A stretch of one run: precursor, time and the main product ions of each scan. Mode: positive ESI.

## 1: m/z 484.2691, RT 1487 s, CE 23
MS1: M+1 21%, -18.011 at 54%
202.078 = 100
484.275 = 81
114.866 = 33
91.057 = 30
189.841 = 30
402.024 = 30
351.745 = 29

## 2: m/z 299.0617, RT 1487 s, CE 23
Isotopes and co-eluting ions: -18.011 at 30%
202.078 = 100
299.062 = 40
225.128 = 31
203.082 = 29
236.815 = 27
118.888 = 26

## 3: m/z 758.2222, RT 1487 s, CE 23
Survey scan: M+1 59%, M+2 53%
299.062 = 100
503.107 = 73
429.089 = 63
415.037 = 43
355.070 = 41
281.052 = 35
359.028 = 32
239.095 = 27
202.078 = 24
167.055 = 15
221.085 = 14
149.045 = 11
295.104 = 8
341.018 = 8
225.042 = 8
475.003 = 6
758.224 = 6
333.964 = 5

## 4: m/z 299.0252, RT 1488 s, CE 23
202.077 = 100
203.085 = 24
176.795 = 24
191.795 = 24
155.199 = 22
291.259 = 22
244.147 = 21

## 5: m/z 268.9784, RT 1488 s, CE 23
202.078 = 100
99.951 = 28
210.763 = 26
86.967 = 24
223.096 = 24
199.906 = 21

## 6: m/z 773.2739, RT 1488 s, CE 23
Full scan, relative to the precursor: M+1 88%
202.078 = 100
536.502 = 31
356.317 = 29
322.731 = 26

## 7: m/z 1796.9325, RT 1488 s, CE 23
202.078 = 100
298.015 = 30
416.316 = 29
613.145 = 28
1626.279 = 28
1513.451 = 28
1509.754 = 27
1742.092 = 26
343.047 = 26
299.131 = 26
531.488 = 26
329.261 = 25
345.825 = 25
261.141 = 22

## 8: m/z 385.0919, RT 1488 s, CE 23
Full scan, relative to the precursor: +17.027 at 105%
385.092 = 100
202.077 = 48
284.924 = 12
101.094 = 12
371.172 = 12
93.898 = 12
245.073 = 12
259.949 = 10

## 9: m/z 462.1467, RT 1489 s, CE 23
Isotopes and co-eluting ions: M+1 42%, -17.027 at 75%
202.078 = 100
98.092 = 32
426.797 = 30
144.959 = 29
73.038 = 28

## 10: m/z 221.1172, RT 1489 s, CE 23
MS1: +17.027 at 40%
221.117 = 100
202.078 = 33
90.977 = 25
169.116 = 6
77.090 = 6
57.988 = 5

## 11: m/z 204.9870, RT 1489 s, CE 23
204.987 = 100
202.078 = 42

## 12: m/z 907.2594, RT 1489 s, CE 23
202.078 = 100
712.901 = 25
255.016 = 21
374.960 = 19
856.096 = 19
356.070 = 19
212.268 = 19
110.048 = 19
683.985 = 19
171.087 = 18
290.707 = 17

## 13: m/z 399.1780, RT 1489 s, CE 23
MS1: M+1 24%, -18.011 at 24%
399.178 = 100
202.078 = 19
349.754 = 3
203.083 = 3
275.770 = 3
298.772 = 3
56.086 = 3
67.966 = 3

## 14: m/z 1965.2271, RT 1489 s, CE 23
202.078 = 100
151.858 = 27
150.026 = 24
266.234 = 23

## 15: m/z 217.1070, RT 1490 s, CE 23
217.106 = 100
202.078 = 89
155.070 = 51
99.863 = 25
133.137 = 23

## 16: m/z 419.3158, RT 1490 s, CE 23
202.077 = 100
162.057 = 33
206.990 = 30
291.835 = 29
162.978 = 26

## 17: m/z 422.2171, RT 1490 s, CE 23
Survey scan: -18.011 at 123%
202.078 = 100
174.150 = 17
140.878 = 17
88.978 = 16
280.923 = 16

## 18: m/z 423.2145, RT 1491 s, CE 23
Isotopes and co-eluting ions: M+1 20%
423.214 = 100
202.078 = 43
272.211 = 9
156.802 = 7

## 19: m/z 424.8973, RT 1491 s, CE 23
202.078 = 100
324.232 = 23
222.947 = 22
104.087 = 22
103.007 = 20

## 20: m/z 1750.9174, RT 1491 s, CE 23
202.078 = 100
1547.210 = 28
369.436 = 27
455.901 = 27
538.546 = 24
403.418 = 23
578.962 = 23
396.554 = 22
185.991 = 21

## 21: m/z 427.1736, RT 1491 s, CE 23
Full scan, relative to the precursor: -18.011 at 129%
427.172 = 100
202.078 = 61
258.142 = 18
301.870 = 18
203.075 = 16
203.088 = 16
119.029 = 15
51.910 = 15

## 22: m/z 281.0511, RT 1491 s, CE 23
202.078 = 100
281.051 = 60
90.977 = 21
147.970 = 20
261.242 = 18
68.934 = 17

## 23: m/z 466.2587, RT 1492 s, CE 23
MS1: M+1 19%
202.077 = 100
199.036 = 24
323.795 = 20
218.125 = 20
111.034 = 19

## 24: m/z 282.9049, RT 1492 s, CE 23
202.078 = 100
85.887 = 27

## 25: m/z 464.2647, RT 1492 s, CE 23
202.078 = 100
94.417 = 21
54.937 = 19
89.753 = 19
51.763 = 19
123.827 = 18
124.260 = 18
55.631 = 18
52.379 = 17
83.062 = 17
98.630 = 17

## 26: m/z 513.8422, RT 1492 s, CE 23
202.078 = 100
257.845 = 25
92.954 = 23
157.172 = 21
64.957 = 19
135.876 = 19

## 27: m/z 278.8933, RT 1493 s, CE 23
202.078 = 100
236.850 = 30
67.981 = 26

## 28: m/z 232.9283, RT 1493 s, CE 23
202.078 = 100
125.154 = 19

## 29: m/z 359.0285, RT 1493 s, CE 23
202.078 = 100
77.354 = 24
72.174 = 21
166.195 = 21
68.229 = 21
55.644 = 20

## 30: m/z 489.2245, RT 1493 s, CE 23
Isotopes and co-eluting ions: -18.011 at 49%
489.225 = 100
202.077 = 46
418.995 = 12
60.974 = 8
76.894 = 8
434.298 = 8
143.976 = 8
331.082 = 8
138.915 = 8
63.075 = 7

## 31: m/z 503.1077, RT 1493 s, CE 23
202.078 = 100
299.062 = 87
415.036 = 67
167.055 = 32
457.026 = 23
281.051 = 19
273.136 = 18
172.980 = 18

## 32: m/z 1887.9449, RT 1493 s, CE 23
202.078 = 100
1551.996 = 29
607.137 = 27
1322.022 = 27
1322.235 = 25
341.757 = 25
540.398 = 24
175.908 = 23
179.321 = 22
167.817 = 21

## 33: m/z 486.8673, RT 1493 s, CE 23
202.078 = 100
78.109 = 19
203.080 = 18
258.267 = 17
65.925 = 16
178.018 = 15

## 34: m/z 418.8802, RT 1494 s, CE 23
202.078 = 100
52.962 = 24
185.886 = 23
88.068 = 21
71.952 = 20

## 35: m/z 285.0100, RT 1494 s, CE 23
202.078 = 100
56.051 = 16

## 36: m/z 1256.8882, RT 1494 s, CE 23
202.078 = 100
1005.062 = 27
203.084 = 26
329.752 = 23
286.819 = 23
196.053 = 22

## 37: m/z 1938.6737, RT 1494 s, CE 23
202.078 = 100
474.636 = 27
203.082 = 24
362.476 = 24
262.288 = 23
202.089 = 22
320.147 = 22
163.889 = 21
204.208 = 21

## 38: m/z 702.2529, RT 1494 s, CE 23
202.078 = 100
699.016 = 20
85.926 = 19
172.166 = 19
436.721 = 19
251.976 = 18
618.691 = 17
125.115 = 17
108.090 = 17
192.104 = 16
97.098 = 15

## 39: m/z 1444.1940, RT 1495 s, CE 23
202.078 = 100
159.195 = 29
1124.091 = 28
946.362 = 28
885.557 = 27
337.299 = 27
570.968 = 26
342.914 = 26
173.792 = 23

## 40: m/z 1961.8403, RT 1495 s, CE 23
202.078 = 100
293.506 = 31
1305.015 = 30
1839.323 = 29
285.243 = 28
412.550 = 26
296.626 = 24
885.873 = 23
247.584 = 23
568.860 = 22

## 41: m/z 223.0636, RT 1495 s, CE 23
223.064 = 100
202.078 = 55
141.861 = 13

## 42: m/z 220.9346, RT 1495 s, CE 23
90.977 = 100
202.078 = 85
203.086 = 18
119.128 = 17
135.901 = 17
84.072 = 16

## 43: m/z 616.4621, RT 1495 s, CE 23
202.078 = 100
279.954 = 31
230.961 = 26
224.203 = 25
209.919 = 25
102.865 = 23

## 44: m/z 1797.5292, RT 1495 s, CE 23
202.078 = 100
1212.739 = 29
497.254 = 25
1085.235 = 23
1133.103 = 22
468.384 = 22
504.585 = 21
197.533 = 21
218.390 = 21
283.426 = 21
206.806 = 20
189.053 = 20
220.858 = 20
221.246 = 19

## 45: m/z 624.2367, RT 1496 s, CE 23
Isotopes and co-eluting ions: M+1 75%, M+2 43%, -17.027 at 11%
202.078 = 100
295.103 = 41
221.083 = 30
598.229 = 25
366.358 = 25
88.978 = 24
145.014 = 24
88.891 = 22
191.963 = 22

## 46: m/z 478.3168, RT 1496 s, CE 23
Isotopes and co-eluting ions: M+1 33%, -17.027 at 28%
202.077 = 100
88.114 = 19
143.099 = 16
60.062 = 15

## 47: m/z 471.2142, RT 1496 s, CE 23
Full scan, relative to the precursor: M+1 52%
471.214 = 100
202.078 = 96
203.082 = 27
103.016 = 26
258.254 = 24
272.271 = 24
163.961 = 23
61.965 = 23
184.222 = 22
173.926 = 22
155.041 = 20

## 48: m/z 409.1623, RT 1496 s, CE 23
409.161 = 100
202.078 = 92
318.792 = 53
88.978 = 27
167.008 = 24
69.909 = 21
214.823 = 20
183.843 = 20

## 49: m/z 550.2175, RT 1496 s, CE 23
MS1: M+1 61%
202.078 = 100
191.196 = 24
72.952 = 24
269.870 = 22
432.394 = 21
63.921 = 21
542.023 = 21
99.854 = 19

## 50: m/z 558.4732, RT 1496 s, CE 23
202.078 = 100
131.009 = 21
517.288 = 19
480.453 = 19
272.804 = 18
383.389 = 18
410.319 = 17
83.913 = 17

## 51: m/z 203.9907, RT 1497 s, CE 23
203.991 = 100
202.078 = 77
131.971 = 18
89.034 = 16
135.997 = 15

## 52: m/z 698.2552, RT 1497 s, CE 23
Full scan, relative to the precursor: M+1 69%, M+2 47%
202.078 = 100
221.084 = 51
369.123 = 44
239.096 = 41
295.102 = 31
455.307 = 26
86.902 = 25
203.081 = 24
466.903 = 23
277.968 = 23
628.373 = 22
282.762 = 21

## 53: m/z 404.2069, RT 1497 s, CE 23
202.078 = 100
101.937 = 32
400.007 = 26
380.872 = 26
241.020 = 24

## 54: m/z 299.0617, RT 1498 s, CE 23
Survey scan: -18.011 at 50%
202.078 = 100
299.062 = 35
212.888 = 24
243.074 = 23
51.972 = 23

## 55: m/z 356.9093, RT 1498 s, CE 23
202.077 = 100
287.007 = 37
206.907 = 20
350.692 = 20
67.956 = 19
118.065 = 19
284.335 = 18
91.040 = 18
316.127 = 18
98.882 = 17
102.140 = 16
106.137 = 16

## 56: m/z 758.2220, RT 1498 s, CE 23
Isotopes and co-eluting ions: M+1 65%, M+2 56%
299.062 = 100
429.089 = 53
503.106 = 47
355.069 = 46
415.037 = 37
359.028 = 33
281.051 = 26
221.085 = 18
202.078 = 15
239.095 = 14
149.045 = 10
167.056 = 10
295.104 = 8
341.018 = 7
225.044 = 7
758.225 = 7
475.001 = 5
614.566 = 4

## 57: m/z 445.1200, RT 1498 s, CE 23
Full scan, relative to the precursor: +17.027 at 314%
202.078 = 100
359.029 = 22
60.012 = 16
89.120 = 15
71.064 = 14
282.342 = 14
81.961 = 13

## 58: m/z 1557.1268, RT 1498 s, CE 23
202.077 = 100
526.922 = 25
731.310 = 25
1058.179 = 25
1499.963 = 25
170.122 = 24
1440.588 = 24
168.570 = 24
582.381 = 22
555.986 = 22
208.733 = 21
289.719 = 21
168.283 = 19

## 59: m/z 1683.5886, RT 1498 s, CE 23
202.078 = 100
660.182 = 31
280.312 = 27
235.131 = 26
492.334 = 26
186.157 = 25
288.039 = 25

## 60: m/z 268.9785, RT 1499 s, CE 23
202.078 = 100
268.979 = 35
116.943 = 30
97.128 = 30
115.951 = 28
89.957 = 24

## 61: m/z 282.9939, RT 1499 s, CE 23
202.078 = 100
89.909 = 28
75.028 = 24
161.848 = 23
69.960 = 23
101.920 = 23

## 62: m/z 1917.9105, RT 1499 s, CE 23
202.078 = 100
556.391 = 29
417.381 = 27
493.098 = 25
1078.741 = 24
233.097 = 21
226.541 = 21

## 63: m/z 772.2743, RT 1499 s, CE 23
202.078 = 100
369.123 = 31
104.024 = 28
95.864 = 23
239.094 = 22
343.849 = 21
115.981 = 20
142.144 = 20
340.253 = 19

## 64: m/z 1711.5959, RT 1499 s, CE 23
202.078 = 100
504.688 = 34
1030.305 = 31
1408.318 = 29
464.177 = 26
575.657 = 26
605.715 = 26
245.094 = 26
215.506 = 25
196.195 = 24
349.405 = 23

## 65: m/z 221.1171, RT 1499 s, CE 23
221.117 = 100
202.078 = 32
90.977 = 25
54.980 = 9
202.953 = 7

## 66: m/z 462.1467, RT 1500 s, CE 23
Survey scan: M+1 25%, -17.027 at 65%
202.078 = 100
95.993 = 23
435.978 = 23
94.855 = 22

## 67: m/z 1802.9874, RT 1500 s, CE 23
202.078 = 100
306.317 = 35
768.731 = 32
999.831 = 32
296.956 = 31
863.483 = 31
1614.692 = 30
1197.773 = 30
915.833 = 26
161.424 = 25
265.212 = 24

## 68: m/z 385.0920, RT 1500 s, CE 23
385.092 = 100
202.078 = 51
285.716 = 13
300.252 = 12
342.716 = 12
53.049 = 11
326.906 = 11
92.019 = 10
59.006 = 10
115.048 = 10

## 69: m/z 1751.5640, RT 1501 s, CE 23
1571.306 = 100
1632.480 = 98
415.016 = 98
966.249 = 89
393.477 = 84

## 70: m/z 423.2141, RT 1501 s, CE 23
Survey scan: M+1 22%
423.214 = 100
202.078 = 30
51.903 = 9
51.037 = 9
260.781 = 8
232.933 = 8
58.943 = 7

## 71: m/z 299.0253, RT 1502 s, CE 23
202.078 = 100
66.083 = 29
253.127 = 25

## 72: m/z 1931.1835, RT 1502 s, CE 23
202.078 = 100
1690.358 = 25
850.026 = 24
384.600 = 24
204.749 = 24
1709.009 = 23
408.854 = 22
281.959 = 22
319.165 = 22
209.351 = 21

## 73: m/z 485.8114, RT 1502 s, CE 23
202.078 = 100
199.847 = 24
338.038 = 22
441.157 = 22
296.703 = 21
208.822 = 20
161.874 = 19
62.083 = 19

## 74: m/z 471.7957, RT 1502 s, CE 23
202.078 = 100
305.670 = 29
54.083 = 28
152.909 = 26
69.893 = 26
273.940 = 24
256.258 = 24
100.941 = 24
143.953 = 23
154.111 = 22
163.189 = 21

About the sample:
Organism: Homo sapiens
MS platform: Thermo Orbitrap Exploris 240
Study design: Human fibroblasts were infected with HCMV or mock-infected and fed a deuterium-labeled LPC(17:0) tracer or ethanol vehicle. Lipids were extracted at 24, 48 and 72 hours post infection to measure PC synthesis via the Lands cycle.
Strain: HFF-hTERT fibroblasts
Treatment: HCMV infection (TB40/E-GFP)
Material: cultured fibroblast cells
Time: 24 hours post infection
Title: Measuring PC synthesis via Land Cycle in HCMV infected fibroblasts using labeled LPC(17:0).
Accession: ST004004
